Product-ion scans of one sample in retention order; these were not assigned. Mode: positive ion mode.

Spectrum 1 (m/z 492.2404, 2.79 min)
# Tall (> 20 %)
126.0234, 208.0648, 349.2152, 331.1957, 289.1910, 157.1024, 211.1470, 456.2132
# Medium (5–20 %)
237.1302, 221.1309, 247.1458, 303.2132, 183.1192, 332.2115, 321.2183, 209.1351, 233.1336, 474.2274, 350.2194, 171.1227, 249.1585, 207.1208

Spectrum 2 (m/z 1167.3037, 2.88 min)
# Tall (> 20 %)
622.0348
# Medium (5–20 %)
623.0317, 621.9352, 528.2502, 621.8799, 590.2271, 568.2657, 492.2354
# Short (≤ 5 %)
490.2186, 367.2325, 1085.4639, 475.2519, 531.1639, 558.0162, 510.2664, 942.2497

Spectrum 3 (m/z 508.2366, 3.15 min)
# Tall (> 20 %)
126.0238, 208.0616, 347.1949, 319.2052, 195.1164, 291.1728, 209.1317, 173.0961, 329.1915, 163.1090, 333.2256, 157.1007, 145.1025, 301.1938, 365.2057, 207.1174, 351.2251, 292.1721, 337.2208
# Medium (5–20 %)
247.1479, 225.1297, 239.1445

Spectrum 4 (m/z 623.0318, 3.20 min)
# Tall (> 20 %)
540.0053, 623.0327, 477.9896, 558.0176, 393.9707, 455.9866, 475.9913
# Medium (5–20 %)
413.9754, 415.9710, 331.9538, 541.0059, 351.9603, 457.9806, 289.9442, 353.9557, 478.9921
# Short (≤ 5 %)
287.9472, 395.9685, 329.9579, 559.0203, 291.9384, 269.9382

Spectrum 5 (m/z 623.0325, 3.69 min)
# Tall (> 20 %)
540.0051, 623.0324, 477.9895, 558.0175, 475.9938, 393.9689, 455.9854
# Medium (5–20 %)
413.9756, 541.0121, 415.9736, 331.9524, 351.9576, 289.9435, 457.9860, 287.9468
# Short (≤ 5 %)
353.9526, 373.9614, 478.9915, 333.9499, 291.9428, 395.9697, 269.9361

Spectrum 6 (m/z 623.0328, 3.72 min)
# Tall (> 20 %)
540.0054, 623.0312, 477.9893, 558.0177, 475.9942, 393.9711, 455.9872
# Medium (5–20 %)
413.9764, 415.9723, 331.9526, 541.0079, 351.9610, 457.9810, 289.9444, 478.9849, 329.9574, 269.9372, 287.9460, 353.9520
# Short (≤ 5 %)
373.9623, 290.9301, 391.9759

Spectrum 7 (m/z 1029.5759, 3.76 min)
# Tall (> 20 %)
462.2657, 480.2760, 463.2700, 516.2978
# Medium (5–20 %)
498.2878, 481.2804, 337.2511, 478.2618, 517.2979, 464.2688
# Short (≤ 5 %)
499.2906, 460.2467, 496.2719, 338.2574, 482.2777

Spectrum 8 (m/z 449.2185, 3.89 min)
# Tall (> 20 %)
333.2367, 297.2218, 315.2293, 147.1179, 253.1889, 279.2111, 351.2584, 298.2245, 133.1005, 189.1241, 187.1451, 287.2043
# Medium (5–20 %)
173.1337, 143.0840, 145.1035, 316.2383, 271.2052, 135.1159, 161.0930, 225.1669, 334.2445, 197.1334

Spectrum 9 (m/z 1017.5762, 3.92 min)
# Tall (> 20 %)
448.2515, 484.2710, 466.2576, 502.2795, 449.2554, 462.2662, 323.2347
# Medium (5–20 %)
480.2747, 485.2714, 467.2647, 463.2697, 503.2783, 324.2376, 450.2564
# Short (≤ 5 %)
538.2825, 481.2811, 281.2245, 486.2734, 468.2585, 498.2885, 464.2587, 337.2526

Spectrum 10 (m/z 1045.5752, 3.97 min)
# Tall (> 20 %)
478.2601, 496.2713, 514.2814, 479.2639
# Medium (5–20 %)
532.2900, 497.2741, 460.2519, 515.2863, 480.2691, 462.2634, 536.2656, 498.2752, 335.2385, 533.3001, 255.2118
# Short (≤ 5 %)
516.2857, 353.2473, 461.2516, 481.2761

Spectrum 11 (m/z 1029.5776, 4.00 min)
# Tall (> 20 %)
462.2645, 480.2747, 496.2735, 478.2591, 463.2702, 514.2819
# Medium (5–20 %)
498.2851, 481.2794, 337.2506, 497.2728, 460.2494, 479.2647, 515.2916, 464.2626, 516.2937, 353.2409, 335.2397
# Short (≤ 5 %)
126.0217, 482.2790, 499.2860, 461.2488

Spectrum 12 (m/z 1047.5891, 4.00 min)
# Tall (> 20 %)
478.2612, 462.2666, 536.2652, 514.2815, 496.2740, 480.2736, 463.2672, 460.2506, 479.2676, 498.2913
# Medium (5–20 %)
532.2964, 538.2778, 481.2822, 497.2755, 532.2644, 515.2817, 464.2737, 516.2834, 537.2725, 461.2582, 478.1845, 518.2525

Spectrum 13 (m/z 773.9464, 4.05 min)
# Tall (> 20 %)
462.2652, 480.2758, 463.2686, 498.2863
# Medium (5–20 %)
337.2509, 481.2794, 516.2963, 499.2904, 464.2664
# Short (≤ 5 %)
338.2541, 482.2769, 517.3016

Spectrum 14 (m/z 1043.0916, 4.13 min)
# Tall (> 20 %)
538.2794, 498.2899, 462.2647, 480.2765, 516.2949, 1031.5948, 539.2844, 1032.5957, 499.2928, 463.2715
# Medium (5–20 %)
481.2780, 517.3031, 1033.5934, 540.2819, 500.2898, 464.2714, 520.2737
# Short (≤ 5 %)
518.2971, 482.2673, 1034.6007, 337.2519, 1013.5734

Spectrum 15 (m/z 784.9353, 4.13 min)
# Tall (> 20 %)
538.2790, 462.2656, 480.2736, 539.2838, 463.2682, 520.2720, 498.2858, 337.2496
# Medium (5–20 %)
502.2551, 481.2821, 540.2759, 413.2639, 464.2654, 521.2718, 516.2975, 499.2974
# Short (≤ 5 %)
503.2659, 484.2489, 482.2759, 517.3066, 395.2570, 541.2794

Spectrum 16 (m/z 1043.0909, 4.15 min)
# Tall (> 20 %)
538.2814, 462.2656, 480.2781, 498.2859, 516.2974, 1031.5990, 539.2838, 1032.5989, 499.2949, 463.2686
# Medium (5–20 %)
517.2998, 481.2782, 1033.5945, 540.2852, 500.2875, 520.2756, 464.2645
# Short (≤ 5 %)
482.2805, 337.2521, 518.2885, 1034.5958, 463.2014

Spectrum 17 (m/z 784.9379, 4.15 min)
# Tall (> 20 %)
538.2770, 462.2646, 480.2768, 539.2829, 463.2675, 498.2847, 520.2679
# Medium (5–20 %)
337.2518, 481.2762, 502.2580, 413.2644, 540.2794, 464.2696, 516.3002, 521.2763, 499.2948, 395.2559
# Short (≤ 5 %)
338.2452, 503.2650, 484.2553, 482.2801, 414.2680

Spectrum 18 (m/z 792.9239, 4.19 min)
# Tall (> 20 %)
462.2642, 480.2763, 463.2698, 538.2824, 337.2478
# Medium (5–20 %)
498.2910, 338.2568, 481.2775, 464.2672, 539.2870, 554.2482, 500.2195, 501.2176, 502.2386, 560.2607, 499.2780, 518.2261
# Short (≤ 5 %)
516.2837, 520.2725, 337.1797, 465.2509, 500.1810

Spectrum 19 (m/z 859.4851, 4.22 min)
# Tall (> 20 %)
462.2664, 463.2712, 337.2502
# Medium (5–20 %)
480.2613, 338.2485, 481.2864, 319.2397, 498.2883, 464.2564, 208.0586, 344.1831
# Short (≤ 5 %)
213.1721, 209.1341, 159.1158, 126.0203, 499.3049, 227.1619, 463.1962, 327.1591, 352.1552, 465.2614

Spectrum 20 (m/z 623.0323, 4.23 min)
# Tall (> 20 %)
540.0055, 623.0309, 477.9905, 558.0168, 475.9938, 393.9706, 455.9872
# Medium (5–20 %)
413.9763, 331.9535, 541.0099, 415.9703, 351.9608, 289.9437, 457.9861, 353.9553, 269.9369, 290.9307, 559.0219
# Short (≤ 5 %)
395.9634, 125.9937, 478.9893, 373.9655

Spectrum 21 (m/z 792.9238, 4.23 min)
# Tall (> 20 %)
462.2652, 480.2786, 463.2690, 538.2774, 337.2538
# Medium (5–20 %)
498.2881, 560.2610, 481.2764, 464.2721, 500.2176, 338.2534, 516.2958, 520.2700, 499.3013, 554.2460, 539.2838
# Short (≤ 5 %)
501.2234, 540.2843, 482.2699, 209.1304

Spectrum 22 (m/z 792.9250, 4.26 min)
# Tall (> 20 %)
462.2653, 480.2772, 463.2664, 538.2800, 337.2512
# Medium (5–20 %)
500.2133, 498.2872, 481.2737, 464.2711, 539.2845, 516.2980, 338.2492, 502.2634, 499.2891, 319.2448, 560.2564, 520.2618, 482.2806
# Short (≤ 5 %)
554.2587, 484.2508, 463.1958, 518.2310

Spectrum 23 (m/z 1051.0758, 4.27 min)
# Tall (> 20 %)
538.2797, 462.2679, 498.2893, 480.2785, 516.2975, 539.2865, 1031.5981
# Medium (5–20 %)
1032.6036, 481.2800, 463.2732, 499.2916, 517.2911, 520.2714, 464.2717, 1033.6097, 1033.5376, 482.2788, 540.2854
# Short (≤ 5 %)
538.1465, 337.2523, 1034.5214, 533.3201

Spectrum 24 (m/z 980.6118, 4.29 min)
# Tall (> 20 %)
462.2665, 480.2747, 463.2680, 337.2516
# Medium (5–20 %)
498.2863, 464.2675, 481.2854
# Short (≤ 5 %)
319.2402, 338.2560, 499.2951, 482.2706

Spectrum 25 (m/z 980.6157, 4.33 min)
# Tall (> 20 %)
462.2661, 480.2815, 337.2478, 463.2611
# Medium (5–20 %)
498.2809, 481.2794, 464.2747, 338.2562, 480.2363, 499.3009, 516.2992
# Short (≤ 5 %)
482.2817, 208.0673, 319.2356

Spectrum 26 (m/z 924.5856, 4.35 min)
# Tall (> 20 %)
462.2654, 480.2784, 463.2719, 922.0109, 337.2494
# Medium (5–20 %)
498.2850, 481.2840, 464.2668, 516.2981, 319.2393, 923.0175, 411.2886, 482.2801
# Short (≤ 5 %)
338.2621, 462.1471, 481.2423, 480.1978

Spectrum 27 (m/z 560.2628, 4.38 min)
# Tall (> 20 %)
560.2585
# Medium (5–20 %)
337.2483, 555.2161
# Short (≤ 5 %)
126.0272, 143.0849, 147.1173, 199.1450, 157.1123, 488.2951, 147.9995, 253.1938, 219.1447, 161.0968, 197.1353, 209.1351, 554.2203, 540.2017, 558.2643, 516.2055, 213.1260, 558.2399, 227.1103

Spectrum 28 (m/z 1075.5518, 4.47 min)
# Tall (> 20 %)
560.2606, 561.2618, 538.2815, 462.2759
# Medium (5–20 %)
539.2670, 520.2599, 562.2742, 542.2576, 480.2755, 502.2484, 516.2515, 560.1685, 1075.5499, 463.2581, 522.2564, 554.2537, 540.2838, 462.1946, 521.2851, 159.1192, 486.2353, 503.2313

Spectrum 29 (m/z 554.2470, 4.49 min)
# Tall (> 20 %)
554.2417
# Medium (5–20 %)
536.2277, 537.2408, 377.2778, 538.2471, 413.2577, 395.2589, 185.1405, 475.3384
# Short (≤ 5 %)
147.1208, 171.1177, 253.1999, 109.0937, 187.1465, 235.1592, 349.2809, 502.3017, 215.1816, 485.2270, 503.2807, 270.1143, 313.1429

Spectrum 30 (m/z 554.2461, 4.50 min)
# Tall (> 20 %)
554.2422
# Medium (5–20 %)
536.2299, 253.1932, 148.0024, 502.3129, 475.3347, 381.3185, 126.0216, 500.2191, 159.1185, 173.1369, 457.3357, 413.2660, 281.2164, 145.1085, 251.1746, 518.2314, 227.1829, 516.2775, 377.2806, 363.3044, 537.2322

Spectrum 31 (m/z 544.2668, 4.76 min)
# Tall (> 20 %)
544.2647
# Medium (5–20 %)
526.2584, 508.2206
# Short (≤ 5 %)
527.2640, 508.2644, 542.2457, 542.3841, 149.0986, 538.2630, 413.3040, 163.1136, 393.2625, 248.1461, 340.1496, 131.0946, 184.0789, 502.2965, 239.1450, 523.2438, 335.2586, 147.0764, 295.2524

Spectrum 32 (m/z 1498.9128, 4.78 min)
# Tall (> 20 %)
500.3052, 999.6113, 464.2809, 482.2936, 501.3069, 1000.6088
# Medium (5–20 %)
465.2881, 1001.6169, 483.2973, 502.3057
# Short (≤ 5 %)
1001.5355, 522.2835, 1002.5726, 482.2242, 466.2810, 1002.6230, 1001.4800, 464.1632, 1021.5780

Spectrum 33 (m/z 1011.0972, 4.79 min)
# Tall (> 20 %)
464.2791, 522.2819, 500.3020, 482.2890, 465.2898, 523.2846, 480.2745, 498.2873, 462.2723
# Medium (5–20 %)
501.3097, 516.2908, 483.2867, 502.3099, 524.2928, 466.2814, 465.1848, 504.2773, 480.2302, 502.2772, 499.2966, 544.2681, 999.6251

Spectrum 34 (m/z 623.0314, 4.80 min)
# Tall (> 20 %)
540.0058, 623.0324, 477.9889, 558.0176, 475.9951, 393.9714, 455.9863
# Medium (5–20 %)
413.9757, 541.0093, 415.9730, 331.9522, 351.9607, 457.9821, 289.9420, 269.9397, 329.9576, 290.9248, 478.9907
# Short (≤ 5 %)
333.9474, 353.9559, 291.9398, 309.9511

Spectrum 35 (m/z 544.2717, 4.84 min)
# Tall (> 20 %)
544.2660
# Medium (5–20 %)
405.2615
# Short (≤ 5 %)
541.2571, 526.2511, 487.2944, 113.0626, 239.0480, 542.2421, 195.0818, 106.0811, 406.2539, 508.2419, 126.0223, 518.2064, 232.1539, 321.2452, 350.1451, 144.0949, 148.0081, 95.0857, 293.2229, 542.3253

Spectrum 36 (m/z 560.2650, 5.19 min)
# Tall (> 20 %)
560.2584
# Medium (5–20 %)
142.9352, 169.1091, 449.2592
# Short (≤ 5 %)
195.1236, 161.1270, 506.3598, 211.1471, 504.3241, 449.2908, 431.2700, 432.1058, 475.2553, 223.1002

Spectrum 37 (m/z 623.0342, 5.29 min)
# Tall (> 20 %)
623.0319, 540.0068, 477.9881, 558.0183, 393.9691, 475.9942
# Medium (5–20 %)
455.9864, 415.9690, 413.9774, 331.9535, 351.9605, 541.0012, 457.9782, 353.9529, 329.9584, 289.9419, 290.9293, 291.9351, 125.9948, 373.9630, 478.9832, 311.9422

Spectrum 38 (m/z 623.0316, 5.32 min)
# Tall (> 20 %)
540.0067, 623.0338, 477.9883, 558.0167, 475.9932, 393.9710, 455.9911
# Medium (5–20 %)
413.9749, 331.9549, 415.9758, 541.0039, 351.9621, 457.9856, 289.9433, 391.9769, 478.9801, 125.9928, 290.9276, 373.9659
# Short (≤ 5 %)
287.9482, 353.9507, 204.9740

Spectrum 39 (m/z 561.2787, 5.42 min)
# Tall (> 20 %)
561.2794, 142.9389, 148.0052, 528.3076, 526.2875
# Medium (5–20 %)
506.3249, 441.3388, 529.3249, 166.0123, 546.3152, 529.2863, 527.2895, 149.0041, 381.2949, 207.0538, 442.3375, 215.1714, 142.8945, 147.1225, 161.1292, 318.1676, 528.1537

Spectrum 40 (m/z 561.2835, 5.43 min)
# Tall (> 20 %)
142.9386, 148.0054, 528.3110, 526.2957
# Medium (5–20 %)
144.9354, 529.3074, 147.9804, 160.9488, 344.1780, 544.3084, 201.1680, 526.2538, 366.1650, 326.1619, 352.1425, 546.3214, 338.9767, 393.2548, 380.2499, 420.2627, 448.1782, 467.1117

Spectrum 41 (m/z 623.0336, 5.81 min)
# Tall (> 20 %)
540.0062, 623.0314, 477.9881, 558.0207, 475.9951, 393.9698, 455.9879
# Medium (5–20 %)
413.9730, 331.9515, 415.9701, 541.0073, 351.9568, 289.9424, 457.9852, 287.9485, 395.9698, 329.9587, 333.9483, 353.9498, 290.9295, 269.9391, 291.9393

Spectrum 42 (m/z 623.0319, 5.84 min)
# Tall (> 20 %)
540.0060, 623.0318, 477.9873, 558.0155, 393.9691, 413.9753, 475.9897
# Medium (5–20 %)
455.9830, 415.9704, 331.9507, 541.0110, 351.9614, 289.9402, 353.9492, 287.9455, 457.9842, 395.9591, 373.9633, 269.9364, 291.9441, 125.9939
# Short (≤ 5 %)
559.0157

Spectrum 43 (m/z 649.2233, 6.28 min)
# Tall (> 20 %)
335.1183, 299.1245, 337.0965, 149.0258, 336.1122
# Medium (5–20 %)
277.1443, 300.1264, 203.0672, 299.0286, 317.1363, 338.1024, 256.9726, 405.1299, 212.1016, 554.2587
# Short (≤ 5 %)
139.0170, 336.0593, 506.3816, 245.0766, 341.1984, 320.2263, 585.2177

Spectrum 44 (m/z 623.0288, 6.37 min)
# Tall (> 20 %)
540.0048, 623.0331, 477.9895, 558.0165, 393.9680, 475.9931
# Medium (5–20 %)
413.9734, 455.9871, 541.0024, 331.9562, 415.9728, 351.9637, 289.9436, 457.9793
# Short (≤ 5 %)
333.9540, 352.9444, 353.9471, 559.0233, 478.9846, 354.9404, 247.9261, 373.9652

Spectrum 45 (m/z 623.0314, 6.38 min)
# Tall (> 20 %)
540.0038, 623.0339, 558.0182, 477.9903, 475.9932, 393.9702, 455.9875, 415.9717
# Medium (5–20 %)
413.9754, 541.0147, 331.9545, 351.9586, 353.9523, 457.9850, 395.9718, 289.9405, 329.9599, 333.9506, 478.9830, 291.9445, 269.9351
# Short (≤ 5 %)
352.9418

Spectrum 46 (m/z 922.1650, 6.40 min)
# Tall (> 20 %)
301.1416
# Medium (5–20 %)
302.1404, 301.0496
# Short (≤ 5 %)
303.1489

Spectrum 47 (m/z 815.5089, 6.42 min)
# Tall (> 20 %)
815.5117, 184.0753
# Medium (5–20 %)
184.0452, 125.0051, 185.0841, 488.0334

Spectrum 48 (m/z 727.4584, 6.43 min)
# Tall (> 20 %)
727.4639
# Short (≤ 5 %)
292.2365, 184.0727, 417.9613, 215.0801, 289.1263

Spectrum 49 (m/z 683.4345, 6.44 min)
# Tall (> 20 %)
683.4340
# Short (≤ 5 %)
622.0383, 199.0820, 597.3083, 147.9749, 301.1096, 293.2477, 109.1073, 243.1179, 184.0720, 442.9756, 259.1149, 299.0505, 416.6855

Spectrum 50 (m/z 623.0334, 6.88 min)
# Tall (> 20 %)
540.0077, 623.0343, 477.9902, 558.0153, 475.9934, 393.9728, 455.9843
# Medium (5–20 %)
413.9741, 415.9765, 331.9554, 541.0126, 289.9454, 351.9579, 457.9940, 353.9568, 478.9729, 333.9505, 373.9654, 125.9922
# Short (≤ 5 %)
329.9532, 309.9516, 287.9479

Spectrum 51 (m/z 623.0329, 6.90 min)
# Tall (> 20 %)
540.0042, 623.0306, 477.9922, 558.0138, 393.9697, 455.9855, 475.9942
# Medium (5–20 %)
415.9679, 331.9532, 413.9789, 541.0112, 351.9579, 289.9469, 457.9817, 333.9487, 329.9570, 269.9346, 373.9604, 309.9565, 349.9673, 494.0016, 477.0013

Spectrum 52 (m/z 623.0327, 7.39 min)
# Tall (> 20 %)
540.0049, 623.0323, 477.9835, 558.0121, 393.9713, 475.9878, 455.9864
# Medium (5–20 %)
541.0095, 413.9754, 415.9687, 351.9614, 331.9569, 457.9836, 269.9373, 329.9589, 353.9586, 309.9454, 287.9481, 477.8950, 289.9414, 267.9393, 311.9420

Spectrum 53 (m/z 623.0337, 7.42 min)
# Tall (> 20 %)
540.0068, 623.0347, 477.9891, 558.0140, 393.9692, 475.9960, 455.9887
# Medium (5–20 %)
415.9735, 331.9539, 413.9767, 541.0091, 457.9841, 289.9414, 351.9632, 333.9514, 478.9893, 373.9659, 395.9706, 204.9699, 559.0292, 292.9225, 287.9460

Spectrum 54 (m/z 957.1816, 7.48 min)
# Tall (> 20 %)
149.0242, 489.0824, 417.0233, 491.0808
# Medium (5–20 %)
419.0228, 205.0820, 299.1223, 150.0309, 492.0831, 245.0729, 490.0871, 167.0358, 418.0254
# Short (≤ 5 %)
158.9681, 493.0839

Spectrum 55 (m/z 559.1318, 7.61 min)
# Tall (> 20 %)
559.1282
# Medium (5–20 %)
203.0632
# Short (≤ 5 %)
301.0636, 204.0714, 151.0323, 216.9264, 241.0913

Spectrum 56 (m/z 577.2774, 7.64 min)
# Tall (> 20 %)
577.2786
# Medium (5–20 %)
184.0761, 521.2091, 203.0729, 355.1860, 447.1451, 104.1082
# Short (≤ 5 %)
373.2010, 522.2109, 523.2175, 374.1905, 355.1441, 374.1572, 245.0584, 448.1603, 203.0321, 465.1454, 258.1085, 415.0474, 317.1133, 354.1760, 100.0465

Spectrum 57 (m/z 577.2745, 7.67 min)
# Tall (> 20 %)
577.2772
# Medium (5–20 %)
184.0706, 521.2181, 447.1403, 203.0714, 355.1892, 522.2241, 373.2031, 448.1336, 373.1530, 522.1644
# Short (≤ 5 %)
104.1038, 349.1260, 204.0514

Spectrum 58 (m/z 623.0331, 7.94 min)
# Tall (> 20 %)
540.0032, 623.0285, 477.9872, 558.0153, 475.9945, 393.9649, 331.9507
# Medium (5–20 %)
413.9687, 539.9387, 455.9919, 415.9660, 540.9943, 351.9586, 478.9881, 291.9426, 416.9574, 290.9229, 457.9683, 395.9738, 289.9453, 352.9532, 287.9417

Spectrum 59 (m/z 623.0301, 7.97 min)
# Tall (> 20 %)
540.0027, 623.0278, 477.9839, 558.0140, 475.9925, 393.9659, 415.9702
# Medium (5–20 %)
455.9812, 413.9746, 541.0073, 331.9478, 290.9259, 457.9838, 289.9359, 478.9984, 351.9578, 353.9600, 269.9334, 391.9656, 245.9372, 352.9488, 395.9625

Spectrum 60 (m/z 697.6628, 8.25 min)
# Tall (> 20 %)
184.0744, 360.3218
# Medium (5–20 %)
361.3215

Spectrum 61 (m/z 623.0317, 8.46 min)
# Tall (> 20 %)
623.0313, 540.0044, 477.9857, 558.0151, 455.9909, 475.9955, 393.9688
# Medium (5–20 %)
331.9549, 413.9770, 541.0084, 415.9702, 289.9422, 333.9458, 457.9756, 216.9202, 351.9621, 559.0317, 336.9462, 247.9357, 353.9601, 287.9418, 478.9964

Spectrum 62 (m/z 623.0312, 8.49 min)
# Tall (> 20 %)
540.0051, 623.0268, 477.9896, 558.0188, 393.9681, 475.9904
# Medium (5–20 %)
415.9641, 455.9881, 413.9799, 541.0136, 331.9530, 351.9565, 413.9543, 289.9413, 287.9502, 290.9323, 457.9802, 349.9650, 478.9698, 559.0129, 311.9410, 353.9565

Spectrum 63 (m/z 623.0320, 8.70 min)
# Tall (> 20 %)
623.0306, 540.0025, 558.0161, 477.9920, 393.9736, 475.9991, 413.9778
# Medium (5–20 %)
331.9536, 455.9812, 415.9753, 457.9839, 351.9586, 289.9447, 541.0059, 353.9531, 287.9225, 269.9339, 291.9447, 158.9669, 311.9556, 539.8980, 620.1197

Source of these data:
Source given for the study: animalia
Acquired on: maXis
Preparation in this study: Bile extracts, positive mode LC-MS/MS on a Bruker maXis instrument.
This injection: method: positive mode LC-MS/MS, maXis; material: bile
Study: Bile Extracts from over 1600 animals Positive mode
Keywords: Bile Acids, Animals, Bile Salts
